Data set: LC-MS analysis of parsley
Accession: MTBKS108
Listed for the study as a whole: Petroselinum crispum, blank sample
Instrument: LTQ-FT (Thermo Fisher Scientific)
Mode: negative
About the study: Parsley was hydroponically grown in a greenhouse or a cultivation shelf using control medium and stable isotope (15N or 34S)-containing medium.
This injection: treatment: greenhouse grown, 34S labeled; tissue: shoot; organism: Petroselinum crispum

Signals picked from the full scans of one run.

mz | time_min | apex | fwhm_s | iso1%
449.2031 | 30.19 | 6.4e4 | 15 | 21
479.1410 | 30.19 | 4.0e4 | 15 | 21
341.1456 | 30.19 | 2.6e4 | 30 | 12
405.1405 | 30.23 | 4.6e4 | 36 | 14
772.1551 | 30.23 | 2.3e4 | 33 | 32
541.2138 | 30.27 | 7.9e4 | 30 | 25
495.2084 | 30.27 | 4.2e4 | 25 | 24
521.1878 | 30.27 | 3.4e4 | 28 | 20
353.1455 | 30.31 | 7.3e4 | 18 | 12
399.1510 | 30.31 | 6.1e4 | 15 | 12
409.1717 | 30.36 | 6.8e4 | 13 | -
549.1466 | 30.36 | 2.3e4 | 40 | 26
379.1612 | 30.40 | 2.4e4 | 20 | 15
363.1662 | 30.40 | 2.2e4 | 13 | -
491.1774 | 30.52 | 2.5e4 | 31 | 22
537.1828 | 30.52 | 2.3e4 | 33 | 26
381.1770 | 30.57 | 2.6e4 | 18 | 15
395.1564 | 30.57 | 1.9e4 | 28 | 16
561.1859 | 30.61 | 4.2e4 | 23 | 18
364.1696 | 30.65 | 2.2e4 | 10 | 11
473.1882 | 30.65 | 1.8e4 | 23 | 23
877.3559 | 30.69 | 6.5e4 | 13 | 37
715.3032 | 30.69 | 5.5e4 | 23 | 33
709.2931 | 30.69 | 3.3e4 | 12 | 26
481.1933 | 30.73 | 3.2e4 | 17 | 19
727.3394 | 30.73 | 2.6e4 | 10 | 34
945.3095 | 30.73 | 2.6e4 | 10 | 37
809.3119 | 30.73 | 2.4e4 | 12 | 37
426.1621 | 30.73 | 2.2e4 | 15 | 20
845.3665 | 30.73 | 2.0e4 | 15 | 34
445.1388 | 30.78 | 6.7e4 | 15 | 11
673.2933 | 30.78 | 6.0e4 | 22 | 25
1159.4688 | 30.78 | 3.5e4 | 10 | 56
399.1333 | 30.78 | 3.2e4 | 17 | 13
721.2766 | 30.78 | 2.7e4 | 17 | 30
357.1031 | 30.78 | 2.7e4 | 28 | 16
719.2807 | 30.78 | 1.9e4 | 15 | 30
381.1227 | 30.78 | 1.8e4 | 20 | 19
355.1072 | 30.78 | 1.7e4 | 30 | 15
831.2589 | 30.82 | 3.5e4 | 12 | 34
